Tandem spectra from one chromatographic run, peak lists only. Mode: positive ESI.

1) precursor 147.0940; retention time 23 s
Large [over 30%] at m/z 70.066.
Medium [5 to 30%] at m/z 88.073 / 68.052 / 84.047.
Small [up to 5%] at m/z 60.044 / 83.004 / 130.096 / 60.057 / 88.083 / 85.033 / 70.982 / 67.017 / 70.988 / 71.063 / 68.042 / 69.985.

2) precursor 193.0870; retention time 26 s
Large [over 30%] at m/z 134.079 / 134.087.
Medium [5 to 30%] at m/z 104.071 / 116.076 / 84.047 / 82.064 / 74.064 / 72.044 / 116.068 / 86.063 / 87.043 / 86.058 / 72.037.
Small [up to 5%] at m/z 102.057 / 72.051 / 68.052 / 112.075 / 121.990 / 114.072 / 135.086 / 60.038 / 116.060 / 101.073 / 117.073 / 86.051 / 135.050 / 58.065 / 89.939.

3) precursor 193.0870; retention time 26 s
Large [over 30%] at m/z 134.085 / 116.076 / 134.078 / 116.069.
Medium [5 to 30%] at m/z 82.065 / 128.072 / 104.070 / 84.046 / 148.102 / 74.062 / 135.043 / 56.047 / 86.060 / 118.093 / 90.055 / 128.078 / 102.060 / 57.031 / 162.116 / 56.052 / 104.076 / 54.034 / 68.055 / 75.038 / 94.065 / 119.993 / 108.973 / 102.050.

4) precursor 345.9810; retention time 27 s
Large [over 30%] at m/z 112.101 / 258.028 / 199.019.
Medium [5 to 30%] at m/z 212.021 / 168.037 / 171.018 / 198.014 / 128.986 / 143.012 / 140.006 / 257.955 / 167.037 / 242.987 / 158.963 / 111.972 / 127.107 / 183.999 / 228.026 / 142.022 / 200.009 / 113.114 / 196.045 / 128.073 / 156.082 / 113.099 / 113.108 / 230.038 / 139.997.

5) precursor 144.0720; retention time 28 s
Large [over 30%] at m/z 84.079 / 84.085.
Medium [5 to 30%] at m/z 58.069 / 102.054 / 99.046 / 98.094 / 85.087 / 70.066 / 102.059 / 98.075 / 118.052 / 98.099 / 129.053.
Small [up to 5%] at m/z 72.084 / 62.938 / 130.054 / 71.054 / 62.929 / 103.052 / 127.053 / 77.036 / 65.041 / 128.070 / 99.084 / 115.061 / 116.045 / 86.061 / 97.077.

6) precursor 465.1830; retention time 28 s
Large [over 30%] at m/z 303.154.
Medium [5 to 30%] at m/z 235.109 / 304.157 / 98.060.
Small [up to 5%] at m/z 285.145 / 218.082 / 116.071 / 250.110.

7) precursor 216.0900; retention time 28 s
Large [over 30%] at m/z 93.069 / 135.081 / 79.054 / 91.054 / 107.085 / 117.069 / 201.095.
Medium [5 to 30%] at m/z 163.078 / 202.078 / 186.077 / 108.095 / 171.093 / 77.037 / 115.051 / 140.109 / 81.072 / 200.081 / 111.085 / 148.083 / 112.076 / 120.083 / 97.079 / 100.043 / 98.072 / 144.088 / 96.084 / 172.093 / 153.090.

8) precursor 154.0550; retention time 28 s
Large [over 30%] at m/z 109.078 / 109.053 / 80.050.
Medium [5 to 30%] at m/z 70.068 / 137.069 / 77.045 / 80.056 / 123.059 / 95.067 / 108.082 / 68.061 / 123.075 / 137.087 / 128.048 / 110.081 / 136.102 / 81.047 / 84.086 / 96.079 / 95.059 / 111.091 / 152.046 / 83.063 / 94.979 / 129.052 / 102.040 / 93.059 / 136.115.

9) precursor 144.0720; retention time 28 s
Large [over 30%] at m/z 84.080 / 84.088.
Medium [5 to 30%] at m/z 58.066 / 117.058 / 102.060 / 91.057 / 70.068 / 102.053 / 102.048 / 144.076 / 69.044 / 98.095 / 85.084.
Small [up to 5%] at m/z 142.067 / 77.040 / 98.072 / 115.055 / 59.065 / 127.058 / 98.080 / 98.060 / 117.040 / 53.044 / 86.100 / 108.085 / 128.072 / 98.065 / 129.063.

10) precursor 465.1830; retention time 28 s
Large [over 30%] at m/z 303.154.
Medium [5 to 30%] at m/z 235.108 / 304.160 / 98.061 / 250.108.
Small [up to 5%] at m/z 116.071 / 285.144 / 218.082.

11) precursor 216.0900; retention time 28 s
Large [over 30%] at m/z 93.070 / 135.079 / 107.085 / 79.054 / 91.057 / 201.091 / 81.071 / 163.073.
Medium [5 to 30%] at m/z 117.068 / 77.038 / 202.079 / 136.082 / 157.090 / 186.064 / 107.059 / 96.057 / 100.082 / 102.055 / 181.088 / 84.054 / 172.103 / 115.056 / 117.083 / 154.085 / 174.114 / 94.075 / 68.048 / 77.044.

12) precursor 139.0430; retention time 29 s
Large [over 30%] at m/z 80.975 / 121.077 / 68.024 / 121.042 / 108.045 / 95.074 / 98.983.
Medium [5 to 30%] at m/z 93.049 / 94.065 / 80.051 / 95.060 / 94.031 / 95.068 / 98.990 / 81.055 / 79.056 / 66.035 / 94.081 / 75.016 / 76.020 / 110.050 / 96.046 / 51.022 / 109.074 / 94.047 / 80.056 / 110.085 / 124.076.

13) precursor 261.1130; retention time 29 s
Large [over 30%] at m/z 132.066 / 160.061 / 244.151.
Medium [5 to 30%] at m/z 203.099 / 244.164 / 70.065 / 98.084 / 113.108 / 83.093 / 217.041 / 144.068 / 176.086 / 157.098 / 97.029 / 102.054 / 128.104 / 114.054 / 88.041 / 118.067 / 171.061.
Small [up to 5%] at m/z 159.095 / 84.048 / 104.072 / 188.083 / 143.085 / 130.052 / 164.070 / 144.087.

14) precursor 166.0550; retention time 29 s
Large [over 30%] at m/z 121.092 / 122.098 / 120.081 / 95.015 / 106.066 / 121.083 / 122.064.
Medium [5 to 30%] at m/z 107.075 / 148.117 / 148.073 / 77.041 / 108.048 / 151.101 / 92.049 / 148.036 / 91.058 / 148.083 / 93.056 / 108.090 / 109.057 / 148.107 / 151.093 / 80.050 / 149.046 / 94.066 / 91.053 / 147.066 / 123.093.

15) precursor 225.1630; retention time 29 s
Large [over 30%] at m/z 112.112 / 162.055 / 126.095 / 128.077 / 122.105 / 144.048 / 127.048 / 126.088 / 139.075 / 128.069 / 162.067.
Medium [5 to 30%] at m/z 210.094 / 165.100 / 179.123 / 181.100 / 109.063 / 127.057 / 119.069 / 121.078 / 81.043 / 164.114 / 94.031 / 70.069 / 207.123 / 81.073 / 133.074 / 162.133 / 101.950.

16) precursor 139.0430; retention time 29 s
Large [over 30%] at m/z 80.975 / 95.071 / 68.025 / 98.989.
Medium [5 to 30%] at m/z 78.042 / 110.051 / 94.070 / 93.043 / 94.063 / 95.059 / 108.042 / 81.056 / 68.030 / 109.083 / 96.076 / 68.013 / 82.071 / 121.075 / 122.022 / 108.081 / 82.063 / 66.053 / 66.041 / 109.050 / 67.052 / 109.074 / 124.060 / 108.049.

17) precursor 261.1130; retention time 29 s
Large [over 30%] at m/z 244.154.
Medium [5 to 30%] at m/z 144.065 / 97.029 / 132.066 / 115.038 / 127.039 / 226.146 / 162.074.
Small [up to 5%] at m/z 96.046 / 162.083 / 126.056 / 160.069 / 112.109 / 83.087 / 217.044 / 112.118 / 160.060 / 145.050.

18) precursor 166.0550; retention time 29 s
Large [over 30%] at m/z 120.083 / 121.096 / 121.087 / 120.078 / 106.067 / 107.075.
Medium [5 to 30%] at m/z 95.015 / 79.056 / 148.037 / 148.079 / 108.086 / 67.046 / 108.080 / 150.090 / 91.056 / 148.047 / 81.068 / 95.076 / 84.957 / 121.079 / 92.048 / 135.032 / 148.115 / 122.100 / 81.062 / 77.041 / 78.034 / 149.077.

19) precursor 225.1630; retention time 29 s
Large [over 30%] at m/z 162.054 / 112.115.
Medium [5 to 30%] at m/z 127.051 / 180.070 / 122.099 / 128.073 / 81.073 / 126.090 / 97.062 / 92.055 / 208.101 / 80.050 / 146.060 / 83.086 / 166.091 / 146.089 / 164.067 / 207.108 / 124.039 / 106.065 / 134.060 / 120.047 / 97.027 / 150.056 / 175.088 / 139.072 / 180.098 / 110.059.

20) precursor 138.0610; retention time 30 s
Large [over 30%] at m/z 94.065 / 95.074.
Medium [5 to 30%] at m/z 108.081 / 96.080 / 93.072 / 77.039 / 110.097 / 91.053 / 123.070 / 136.076 / 80.050.
Small [up to 5%] at m/z 81.068 / 109.087 / 81.058 / 79.056 / 122.056 / 122.068 / 67.054 / 120.082 / 95.050 / 93.057 / 65.039 / 78.033 / 109.095.

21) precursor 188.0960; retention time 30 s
Large [over 30%] at m/z 81.075 / 81.068 / 124.115 / 79.055 / 160.079 / 124.108.
Medium [5 to 30%] at m/z 146.065 / 144.078 / 117.061 / 146.058 / 128.051 / 171.066 / 90.058 / 173.065 / 100.074 / 172.067 / 70.065 / 132.079 / 170.099 / 116.055 / 82.069 / 159.084 / 77.043 / 65.043 / 173.072 / 128.079 / 159.067 / 157.081.

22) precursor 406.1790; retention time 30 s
Large [over 30%] at m/z 244.155.
Medium [5 to 30%] at m/z 245.158 / 226.143.
Small [up to 5%] at m/z 388.205 / 112.121 / 178.134 / 85.027 / 85.033 / 145.055 / 115.040 / 144.065 / 162.076 / 112.113.

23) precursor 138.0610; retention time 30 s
Large [over 30%] at m/z 94.065 / 95.072.
Medium [5 to 30%] at m/z 108.082 / 93.074 / 77.038 / 91.058 / 123.068 / 91.051 / 80.050 / 122.061 / 110.097 / 96.083 / 81.068 / 93.059 / 110.104 / 77.044 / 81.055 / 120.080.
Small [up to 5%] at m/z 96.078 / 92.056 / 67.054 / 104.051 / 79.055 / 78.049 / 136.071 / 109.093 / 105.056 / 136.078.

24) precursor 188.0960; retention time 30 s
Large [over 30%] at m/z 81.070 / 124.114 / 79.054.
Medium [5 to 30%] at m/z 81.077 / 70.065 / 170.114 / 77.041 / 60.050 / 100.077 / 146.059 / 130.071 / 160.081 / 118.070 / 173.070 / 118.062 / 144.053 / 96.044 / 171.103 / 132.047 / 145.089 / 147.083 / 96.080 / 97.086 / 82.069 / 142.062 / 80.061 / 142.119 / 86.042.

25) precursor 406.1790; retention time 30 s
Large [over 30%] at m/z 244.155.
Medium [5 to 30%] at m/z 245.158 / 144.066.
Small [up to 5%] at m/z 226.147 / 162.084 / 388.206 / 226.157 / 303.181 / 322.102 / 112.116 / 215.042.

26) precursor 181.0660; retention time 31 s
Large [over 30%] at m/z 135.096 / 94.063 / 135.089.
Medium [5 to 30%] at m/z 139.050 / 108.076 / 136.101 / 98.966 / 122.028 / 110.995 / 94.055 / 163.089 / 153.063 / 120.083 / 108.041 / 81.068 / 136.090 / 107.049 / 140.068 / 167.073 / 100.035 / 93.046 / 66.040 / 107.073 / 111.059 / 122.061 / 140.058 / 114.080 / 122.105.

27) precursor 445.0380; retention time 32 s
Large [over 30%] at m/z 252.997 / 253.010.
Medium [5 to 30%] at m/z 305.100 / 254.013 / 401.232 / 150.963 / 427.079 / 209.003 / 350.999 / 186.127 / 144.106 / 259.014 / 130.055 / 132.085 / 147.992 / 253.987 / 197.008.
Small [up to 5%] at m/z 102.969 / 274.990 / 330.195 / 369.008 / 173.101 / 180.936 / 104.970 / 254.000 / 259.049 / 271.278 / 293.161.

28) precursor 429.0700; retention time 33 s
Large [over 30%] at m/z 237.033 / 237.021 / 219.028.
Medium [5 to 30%] at m/z 237.044 / 256.136 / 238.033 / 139.058 / 211.012 / 255.009 / 163.004 / 259.116 / 279.139 / 111.075 / 149.073 / 199.065 / 215.061 / 257.182 / 62.980 / 202.114 / 220.033 / 353.029 / 235.043 / 236.954 / 136.967 / 152.967 / 183.013 / 252.940 / 271.064.

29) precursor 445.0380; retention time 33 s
Large [over 30%] at m/z 252.998.
Medium [5 to 30%] at m/z 253.013 / 255.001 / 383.316 / 254.011 / 254.000 / 305.084 / 369.004 / 262.165 / 366.902 / 131.135.
Small [up to 5%] at m/z 254.981 / 112.105 / 228.084 / 236.985 / 236.993 / 351.003 / 275.951 / 252.159 / 191.928 / 147.993 / 148.000 / 146.988 / 187.140 / 336.140 / 121.933 / 151.959 / 184.068.

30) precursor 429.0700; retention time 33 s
Large [over 30%] at m/z 237.029.
Medium [5 to 30%] at m/z 237.042 / 219.024 / 238.028 / 222.106 / 217.030 / 138.059 / 239.008 / 267.012 / 237.987 / 139.061 / 249.093 / 298.059 / 134.995 / 193.009 / 263.966 / 117.029 / 173.039.
Small [up to 5%] at m/z 180.066 / 187.987 / 252.131 / 121.018 / 275.069.

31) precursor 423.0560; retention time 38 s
Large [over 30%] at m/z 231.019 / 244.158 / 213.010 / 406.206.
Medium [5 to 30%] at m/z 244.145 / 406.226 / 112.121 / 154.967 / 187.034 / 231.032 / 110.974 / 262.174 / 239.027 / 215.028 / 232.018 / 387.109 / 134.030 / 262.160 / 110.983 / 215.055 / 162.078 / 253.998 / 154.977 / 295.997 / 249.876 / 112.114 / 284.011 / 359.853.

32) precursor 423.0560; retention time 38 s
Large [over 30%] at m/z 244.154 / 231.021 / 213.014.
Medium [5 to 30%] at m/z 231.032 / 406.203 / 231.006 / 406.229 / 187.027 / 213.002 / 236.146 / 270.978 / 154.962 / 154.971 / 128.989 / 329.020 / 112.115 / 307.183 / 230.961 / 165.039 / 128.997 / 258.170 / 288.027 / 96.048 / 289.078 / 217.035.
Small [up to 5%] at m/z 246.994 / 388.200 / 145.049.

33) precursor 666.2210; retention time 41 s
Large [over 30%] at m/z 666.230.
Medium [5 to 30%] at m/z 429.145 / 487.998 / 429.168.
Small [up to 5%] at m/z 226.079 / 474.072 / 624.246 / 481.958 / 602.086 / 338.054 / 649.135 / 387.906 / 475.982 / 383.103 / 474.984.

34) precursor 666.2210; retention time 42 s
Large [over 30%] at m/z 429.155 / 430.149 / 260.069 / 429.131 / 475.001.
Medium [5 to 30%] at m/z 517.062 / 244.079 / 481.485 / 577.066 / 143.034 / 463.167 / 436.990 / 476.009 / 586.986 / 385.855.

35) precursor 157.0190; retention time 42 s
Large [over 30%] at m/z 111.043.
Medium [5 to 30%] at m/z 111.053 / 85.029 / 112.045 / 83.010 / 86.062.
Small [up to 5%] at m/z 109.027 / 85.056 / 79.056 / 71.011 / 85.050 / 70.029 / 65.042 / 127.084 / 127.077 / 85.035 / 141.085 / 142.053 / 112.104 / 89.026 / 112.114 / 130.069 / 97.027 / 99.004.

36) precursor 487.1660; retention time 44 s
Large [over 30%] at m/z 387.185 / 387.171 / 469.177 / 220.059.
Medium [5 to 30%] at m/z 292.108 / 472.159 / 293.115 / 278.178 / 388.180 / 231.030 / 253.020 / 303.056 / 255.006 / 338.768 / 342.094 / 299.138 / 397.021 / 447.058 / 325.134 / 156.063 / 294.172 / 150.083 / 373.155 / 470.170 / 100.112 / 196.088 / 286.941 / 298.024.

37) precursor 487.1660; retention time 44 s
Large [over 30%] at m/z 387.178 / 293.111.
Medium [5 to 30%] at m/z 469.178 / 220.053 / 325.138 / 469.199 / 326.121 / 292.104 / 130.051 / 400.141 / 388.177 / 296.049 / 388.193 / 194.090 / 293.160 / 471.018 / 220.069 / 121.042 / 215.062 / 267.943 / 394.014 / 294.176 / 407.023 / 139.917 / 263.158 / 372.138 / 151.056.
Small [up to 5%] at m/z 225.118.

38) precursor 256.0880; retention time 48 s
Large [over 30%] at m/z 135.044 / 107.050.
Medium [5 to 30%] at m/z 106.067 / 79.058 / 79.052 / 122.081 / 118.068 / 104.075 / 104.069 / 164.071 / 117.073 / 144.085 / 91.057 / 92.061 / 210.113 / 136.043 / 77.037 / 108.052 / 99.028.
Small [up to 5%] at m/z 127.076 / 126.022 / 80.059 / 110.067 / 238.082 / 211.122 / 202.014 / 122.031 / 182.088.

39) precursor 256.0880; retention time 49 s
Large [over 30%] at m/z 135.045 / 107.050 / 79.056.
Medium [5 to 30%] at m/z 106.066 / 104.073 / 118.064 / 144.081 / 214.108 / 91.054 / 77.039 / 211.121 / 210.118.
Small [up to 5%] at m/z 108.051 / 132.086 / 118.073 / 178.017 / 165.083 / 213.128 / 118.058 / 122.080 / 120.085 / 95.002 / 190.086 / 196.089 / 98.080 / 146.104.

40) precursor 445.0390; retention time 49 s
Large [over 30%] at m/z 252.997 / 253.009.
Medium [5 to 30%] at m/z 293.174 / 409.046 / 142.970 / 152.956 / 293.158 / 110.063 / 351.007 / 294.158 / 276.143.
Small [up to 5%] at m/z 147.036 / 155.030 / 273.141 / 254.008 / 130.983 / 294.169 / 228.076 / 388.008 / 106.954 / 215.052 / 254.061 / 365.073 / 380.922 / 100.113 / 204.998 / 209.872 / 238.024.

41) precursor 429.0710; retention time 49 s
Large [over 30%] at m/z 237.031 / 219.027.
Medium [5 to 30%] at m/z 237.044 / 315.196 / 238.039 / 134.996 / 160.984 / 393.058 / 335.025 / 127.075 / 240.016 / 223.978.
Small [up to 5%] at m/z 279.019 / 217.033 / 238.019 / 167.033 / 253.009 / 182.077 / 209.027 / 183.018 / 243.018 / 167.086 / 261.157 / 353.018 / 91.053 / 98.098 / 329.994 / 302.026.

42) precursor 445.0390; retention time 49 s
Large [over 30%] at m/z 253.000.
Medium [5 to 30%] at m/z 254.004 / 399.161 / 254.015 / 150.967 / 147.051 / 268.982 / 108.054 / 234.124 / 293.171.
Small [up to 5%] at m/z 253.031 / 360.142 / 152.053 / 231.032 / 399.016 / 110.060 / 204.004 / 398.994 / 383.768 / 426.265 / 335.045 / 368.998 / 427.229 / 317.019 / 209.017 / 297.957 / 351.000 / 98.078.

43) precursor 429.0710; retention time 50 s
Large [over 30%] at m/z 237.035.
Medium [5 to 30%] at m/z 237.022 / 219.022 / 219.035 / 332.140 / 237.011 / 100.120 / 236.968 / 139.122 / 393.091 / 400.140.
Small [up to 5%] at m/z 116.109 / 193.033 / 246.886 / 286.811 / 194.097 / 304.798 / 137.968 / 194.129 / 238.039 / 391.074 / 207.158 / 220.981 / 279.019 / 298.160 / 100.114 / 196.012 / 199.069.

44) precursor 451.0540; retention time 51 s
Large [over 30%] at m/z 259.015.
Medium [5 to 30%] at m/z 237.027 / 260.015 / 433.046 / 121.022 / 237.041 / 241.005 / 282.919 / 351.099 / 220.028 / 249.102 / 274.991 / 160.984 / 258.992 / 416.053 / 335.987 / 341.038 / 434.251 / 238.030 / 366.009 / 273.095 / 182.960 / 242.009 / 260.120.
Small [up to 5%] at m/z 206.999 / 240.989 / 250.963 / 228.983.

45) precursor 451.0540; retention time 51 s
Large [over 30%] at m/z 259.019.
Medium [5 to 30%] at m/z 237.043 / 215.054 / 314.913 / 237.034 / 308.057 / 260.026 / 100.114 / 219.024 / 188.019 / 241.009 / 202.990 / 182.962 / 309.017 / 433.168 / 260.958 / 116.113 / 121.021.
Small [up to 5%] at m/z 434.007 / 362.949 / 408.185 / 98.096 / 109.039 / 146.977 / 283.927 / 194.080 / 255.097 / 257.051.

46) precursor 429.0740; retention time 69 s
Large [over 30%] at m/z 237.033.
Medium [5 to 30%] at m/z 279.096 / 237.020 / 160.981 / 100.111 / 238.751 / 238.040 / 152.109 / 62.981 / 219.021 / 224.903 / 197.029 / 211.011 / 380.119 / 219.031 / 223.976 / 412.060.
Small [up to 5%] at m/z 127.093 / 196.955 / 215.047 / 235.016 / 250.999 / 219.014 / 136.963 / 161.107 / 236.995 / 277.170 / 279.138.

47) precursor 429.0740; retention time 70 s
Large [over 30%] at m/z 237.037.
Medium [5 to 30%] at m/z 100.116 / 100.122 / 219.024 / 339.099 / 212.073 / 382.801 / 121.070 / 370.113.
Small [up to 5%] at m/z 83.093 / 242.109 / 114.107 / 259.178 / 274.018 / 321.109 / 204.169 / 284.120 / 301.012 / 179.983 / 382.047 / 219.034 / 192.010 / 237.008 / 281.011 / 220.084 / 254.938 / 296.106 / 393.145.

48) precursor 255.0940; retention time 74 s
Large [over 30%] at m/z 213.103.
Medium [5 to 30%] at m/z 165.090 / 214.115 / 149.019 / 244.107 / 122.104 / 168.079 / 238.005 / 107.051 / 144.944 / 154.120 / 83.058 / 151.077 / 182.084 / 219.135 / 135.061 / 81.057 / 131.046 / 112.121 / 177.017 / 185.102 / 223.083 / 129.108 / 164.079 / 170.085 / 211.085 / 138.091 / 157.061.

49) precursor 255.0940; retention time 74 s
Large [over 30%] at m/z 213.105 / 213.098.
Medium [5 to 30%] at m/z 110.082 / 157.966 / 225.096 / 147.043 / 135.061 / 177.015 / 138.057 / 77.001 / 116.997 / 119.047 / 132.986 / 196.102 / 168.055 / 127.073 / 137.061 / 154.084 / 162.080 / 165.057 / 93.042 / 114.067 / 182.081 / 144.079 / 83.062 / 94.997 / 121.023 / 166.095.

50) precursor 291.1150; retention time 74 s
Large [over 30%] at m/z 147.045 / 127.099.
Medium [5 to 30%] at m/z 213.103 / 119.049 / 255.126 / 110.072.
Small [up to 5%] at m/z 100.111 / 91.056 / 126.089 / 126.097 / 148.044.

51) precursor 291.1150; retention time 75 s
Large [over 30%] at m/z 147.044 / 127.098.
Medium [5 to 30%] at m/z 213.104 / 119.050 / 255.122 / 110.074.
Small [up to 5%] at m/z 128.102 / 126.091 / 148.047 / 110.067 / 83.089 / 100.116.

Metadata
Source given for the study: cover crops
Preparation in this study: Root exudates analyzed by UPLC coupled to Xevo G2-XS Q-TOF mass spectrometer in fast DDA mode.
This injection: material: root exudate
Study: CoverCrop RootExudates LCMS/MS DDA
